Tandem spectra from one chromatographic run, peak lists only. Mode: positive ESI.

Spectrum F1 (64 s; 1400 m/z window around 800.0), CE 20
• 118.0960   450
• 163.0592   139
• 163.0731   999
• 182.0970   411
• 381.1252   151
• 381.1466   33

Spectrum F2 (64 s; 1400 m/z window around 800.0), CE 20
• 118.0965   417
• 145.0627   285
• 163.0746   999
• 182.0961   312
• 325.1327   71
• 325.1550   116
• 381.0969   93
• 381.1089   144
• 381.1202   125

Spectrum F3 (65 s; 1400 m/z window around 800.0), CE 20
• 118.0980   616
• 145.0594   450
• 148.0552   308
• 163.0742   999
• 182.0945   284
• 365.1251   95
• 365.1404   170
• 381.1089   123
• 381.1273   111
• 381.1429   109

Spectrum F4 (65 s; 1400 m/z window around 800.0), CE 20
• 118.0967   446
• 145.0610   365
• 163.0746   999
• 182.0952   217
• 182.1042   234
• 381.1075   146
• 381.1231   141

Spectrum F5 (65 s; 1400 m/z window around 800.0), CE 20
• 118.0979   364
• 163.0746   999
• 182.0953   197
• 381.0890   41
• 381.1064   157

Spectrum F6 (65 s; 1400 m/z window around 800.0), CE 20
• 118.0974   586
• 163.0726   999
• 182.0931   389
• 325.1385   127
• 325.1525   167
• 381.0851   61
• 381.1084   158
• 381.1202   149
• 381.1397   55

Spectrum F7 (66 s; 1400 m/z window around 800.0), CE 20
• 118.0985   337
• 163.0741   999
• 182.0956   402
• 381.1115   188
• 381.1310   132

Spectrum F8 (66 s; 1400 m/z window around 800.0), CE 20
• 118.0881   150
• 118.0964   425
• 163.0728   999
• 182.0967   420
• 381.0779   38
• 381.1110   232
• 381.1351   130

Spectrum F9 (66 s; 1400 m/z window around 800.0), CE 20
• 118.0984   510
• 163.0745   999
• 182.0928   305
• 182.1011   260
• 381.0856   106
• 381.1101   124

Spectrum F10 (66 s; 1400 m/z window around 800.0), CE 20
• 118.0966   455
• 163.0767   999
• 325.1399   104
• 325.1543   40
• 365.1100   33
• 365.1368   126
• 365.1548   66
• 381.0703   35
• 381.0999   146
• 381.1250   93
• 381.1355   102

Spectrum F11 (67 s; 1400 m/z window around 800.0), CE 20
• 118.0964   465
• 145.0616   287
• 148.0560   296
• 163.0738   999
• 182.0981   235
• 381.1082   159

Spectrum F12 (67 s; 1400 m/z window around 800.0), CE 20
• 118.0976   363
• 163.0594   164
• 163.0744   999
• 182.0986   296

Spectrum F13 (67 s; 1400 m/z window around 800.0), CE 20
• 118.0980   715
• 163.0750   999
• 182.1009   428
• 365.1287   146
• 365.1448   70
• 381.0886   68
• 381.1133   328
• 381.1286   146
• 381.1466   100

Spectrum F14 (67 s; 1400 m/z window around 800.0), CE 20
• 118.0976   491
• 163.0733   999
• 182.0958   341
• 365.1224   163
• 365.1528   111
• 381.1007   101
• 381.1127   97
• 381.1313   105

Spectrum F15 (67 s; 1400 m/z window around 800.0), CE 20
• 118.0960   999
• 163.0741   950
• 381.1031   274
• 381.1178   232
• 381.1355   60

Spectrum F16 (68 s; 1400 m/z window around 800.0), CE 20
• 118.0968   692
• 145.0605   359
• 163.0547   165
• 163.0735   999
• 182.0877   137
• 182.0974   462
• 381.1112   341
• 381.1390   93

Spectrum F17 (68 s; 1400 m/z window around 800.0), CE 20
• 118.0995   999
• 163.0594   198
• 163.0737   926
• 381.0884   38
• 381.1188   338

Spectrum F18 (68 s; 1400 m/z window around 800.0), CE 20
• 118.0983   557
• 145.0611   317
• 163.0741   999
• 182.0991   264

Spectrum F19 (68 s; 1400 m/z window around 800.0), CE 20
• 118.0954   782
• 148.0620   361
• 163.0745   999
• 182.0951   440
• 381.1149   100

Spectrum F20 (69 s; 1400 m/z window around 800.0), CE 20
• 118.0962   690
• 163.0723   999
• 182.0956   509

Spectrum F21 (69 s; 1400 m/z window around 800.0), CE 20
• 118.0964   535
• 163.0744   999
• 182.0967   245
• 381.1008   164
• 381.1174   106

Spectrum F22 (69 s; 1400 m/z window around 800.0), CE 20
• 118.0955   806
• 163.0696   809
• 163.0768   999
• 182.0945   427

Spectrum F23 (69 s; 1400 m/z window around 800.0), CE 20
• 118.0965   584
• 163.0728   999
• 182.0983   335
• 381.0959   65
• 381.1111   231
• 381.1203   155

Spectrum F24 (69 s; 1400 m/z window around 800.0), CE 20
• 118.0979   724
• 163.0729   999
• 182.0976   516

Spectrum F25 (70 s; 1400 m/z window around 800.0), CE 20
• 118.0985   999
• 163.0763   600
• 182.0927   240
• 182.0988   220

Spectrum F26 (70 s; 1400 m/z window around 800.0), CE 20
• 118.0970   690
• 163.0759   999
• 182.0958   353
• 381.1089   145

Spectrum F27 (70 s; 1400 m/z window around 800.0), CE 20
• 118.0970   966
• 163.0710   999
• 163.0847   411
• 182.0927   404
• 182.1007   324

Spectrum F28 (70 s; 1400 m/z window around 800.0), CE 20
• 118.0979   999
• 163.0743   553
• 182.0981   270

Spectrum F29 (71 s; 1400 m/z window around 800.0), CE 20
• 118.0951   603
• 118.1009   543
• 163.0734   999
• 182.0967   482
• 381.1122   202
• 381.1300   150

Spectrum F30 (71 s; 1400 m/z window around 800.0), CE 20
• 118.0972   999
• 163.0747   764
• 182.0935   441

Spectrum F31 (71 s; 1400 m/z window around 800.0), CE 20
• 118.0968   896
• 163.0727   999
• 182.0998   604

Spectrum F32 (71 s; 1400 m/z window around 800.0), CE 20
• 118.0980   999
• 163.0572   258
• 163.0744   836
• 182.0986   614

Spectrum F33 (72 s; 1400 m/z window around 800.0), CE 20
• 118.0971   999
• 163.0748   619
• 325.1425   147

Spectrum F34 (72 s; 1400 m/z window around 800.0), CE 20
• 118.0969   999
• 163.0730   933
• 182.0966   316

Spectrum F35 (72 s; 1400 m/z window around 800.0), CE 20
• 118.0980   999
• 163.0742   604
• 182.0961   383

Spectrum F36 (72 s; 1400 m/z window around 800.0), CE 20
• 118.0968   999
• 163.0750   657
• 182.0983   279

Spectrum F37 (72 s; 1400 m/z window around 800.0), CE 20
• 118.0968   999
• 163.0741   504
• 182.0967   281
• 325.1287   72
• 325.1454   140
• 381.1006   74
• 381.1161   144

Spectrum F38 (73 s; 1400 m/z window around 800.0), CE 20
• 118.0972   999
• 163.0746   463
• 182.0931   162
• 182.0992   291
• 381.1144   112

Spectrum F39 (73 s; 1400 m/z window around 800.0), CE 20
• 118.0967   999
• 145.0631   264
• 163.0727   387
• 182.0972   230

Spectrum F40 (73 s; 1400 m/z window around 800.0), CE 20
• 118.0965   999
• 163.0745   707
• 182.0968   627

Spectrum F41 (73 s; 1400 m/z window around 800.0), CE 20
• 118.0966   999
• 163.0722   734
• 182.1005   393

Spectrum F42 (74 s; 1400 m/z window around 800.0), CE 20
• 118.0984   999
• 163.0746   823
• 182.0921   752

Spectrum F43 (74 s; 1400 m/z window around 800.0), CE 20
• 118.0977   999
• 163.0710   570
• 182.0942   207
• 381.1085   123
• 381.1325   103

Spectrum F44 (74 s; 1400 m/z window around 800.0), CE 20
• 118.0990   999
• 163.0705   473
• 182.0944   337
• 182.1044   245

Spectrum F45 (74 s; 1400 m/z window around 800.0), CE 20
• 118.0979   794
• 163.0767   999
• 182.0972   335
• 381.1131   155

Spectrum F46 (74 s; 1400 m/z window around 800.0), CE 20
• 118.0991   927
• 163.0790   999
• 182.0977   706

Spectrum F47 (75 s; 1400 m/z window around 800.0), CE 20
• 118.0979   999
• 163.0747   682
• 182.0954   456

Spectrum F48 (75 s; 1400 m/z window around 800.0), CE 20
• 118.0998   752
• 145.0623   535
• 163.0762   999
• 182.0960   583
• 381.1044   102
• 381.1237   517
• 381.1466   27

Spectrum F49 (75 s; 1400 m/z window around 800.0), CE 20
• 118.0944   882
• 163.0711   999
• 163.0814   910

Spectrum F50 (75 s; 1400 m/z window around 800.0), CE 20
• 118.0981   699
• 163.0769   999
• 182.0990   563

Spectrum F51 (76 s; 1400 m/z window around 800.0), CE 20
• 118.0946   999
• 163.0747   947
• 381.1085   238
• 381.1237   173

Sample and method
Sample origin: Centella asiatica
MS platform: Waters Synapt-XS
Study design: Callus of Centella asiatica was grown under white fluorescent light, giving white callus, or under white LED light, giving purple callus. Methanolic extracts of the two callus lines were profiled by untargeted UHPLC-HDMS to find newly synthesised anthocyanins and co-pigments.
Run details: material: callus; method: HSS T3 C18 reversed phase, positive ESI, Synapt XS; treatment: white LED light; extract: methanol; callus colour: purple
Title: Reprogramming the metabolome of Centella asiatica (L.) Urban callus: Profiling of newly synthesized cryptic anthocyanins triggered by LED light exposure
Accession: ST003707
